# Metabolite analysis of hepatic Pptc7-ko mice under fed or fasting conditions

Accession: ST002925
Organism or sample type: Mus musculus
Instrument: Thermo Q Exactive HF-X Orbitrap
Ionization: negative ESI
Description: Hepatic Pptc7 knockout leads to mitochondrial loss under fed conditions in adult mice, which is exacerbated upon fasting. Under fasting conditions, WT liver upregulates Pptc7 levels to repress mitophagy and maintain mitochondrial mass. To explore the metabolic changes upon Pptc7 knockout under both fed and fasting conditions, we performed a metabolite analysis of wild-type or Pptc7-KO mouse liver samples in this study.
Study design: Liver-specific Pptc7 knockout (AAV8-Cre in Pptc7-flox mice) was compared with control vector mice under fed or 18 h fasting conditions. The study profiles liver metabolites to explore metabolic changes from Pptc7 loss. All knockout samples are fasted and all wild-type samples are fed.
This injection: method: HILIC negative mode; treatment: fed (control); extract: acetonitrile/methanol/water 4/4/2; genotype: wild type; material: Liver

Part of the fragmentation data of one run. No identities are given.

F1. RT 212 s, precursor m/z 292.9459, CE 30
strong (>30%): 274.881
medium (5-30%): 232.925

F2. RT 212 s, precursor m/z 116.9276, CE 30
strong (>30%): 116.928
medium (5-30%): 99.925
weak (<5%): 59.013 71.049 73.029

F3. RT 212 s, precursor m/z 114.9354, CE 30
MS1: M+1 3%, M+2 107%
strong (>30%): 114.936
weak (<5%): 71.049 97.029 97.931

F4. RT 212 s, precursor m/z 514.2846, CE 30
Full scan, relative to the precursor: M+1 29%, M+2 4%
strong (>30%): 514.285
weak (<5%): 513.525

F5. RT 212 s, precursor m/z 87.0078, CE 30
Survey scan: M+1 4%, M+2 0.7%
strong (>30%): 87.008
medium (5-30%): 51.986 57.593 59.013 74.145
weak (<5%): 51.113 52.216 56.472 62.122 74.206 75.508

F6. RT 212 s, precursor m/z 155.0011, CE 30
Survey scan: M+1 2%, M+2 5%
strong (>30%): 59.013
weak (<5%): 136.936

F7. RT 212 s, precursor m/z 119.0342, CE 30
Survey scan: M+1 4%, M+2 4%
strong (>30%): 79.956 85.886

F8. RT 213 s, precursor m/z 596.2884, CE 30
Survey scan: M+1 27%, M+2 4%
strong (>30%): 514.285
medium (5-30%): 536.267
weak (<5%): 513.783

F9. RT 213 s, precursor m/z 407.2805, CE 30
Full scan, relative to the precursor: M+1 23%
strong (>30%): 407.281
weak (<5%): 137.035 336.856 363.291

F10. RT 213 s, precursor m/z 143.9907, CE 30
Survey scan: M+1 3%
strong (>30%): 61.987
medium (5-30%): 85.036 89.011 93.001 106.087

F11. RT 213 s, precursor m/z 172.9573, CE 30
strong (>30%): 154.947
medium (5-30%): 172.957

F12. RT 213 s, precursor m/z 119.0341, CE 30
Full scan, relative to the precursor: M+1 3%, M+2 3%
strong (>30%): 79.956
medium (5-30%): 52.151 52.508 54.747 61.987 62.731 84.724 95.690 97.253 97.690
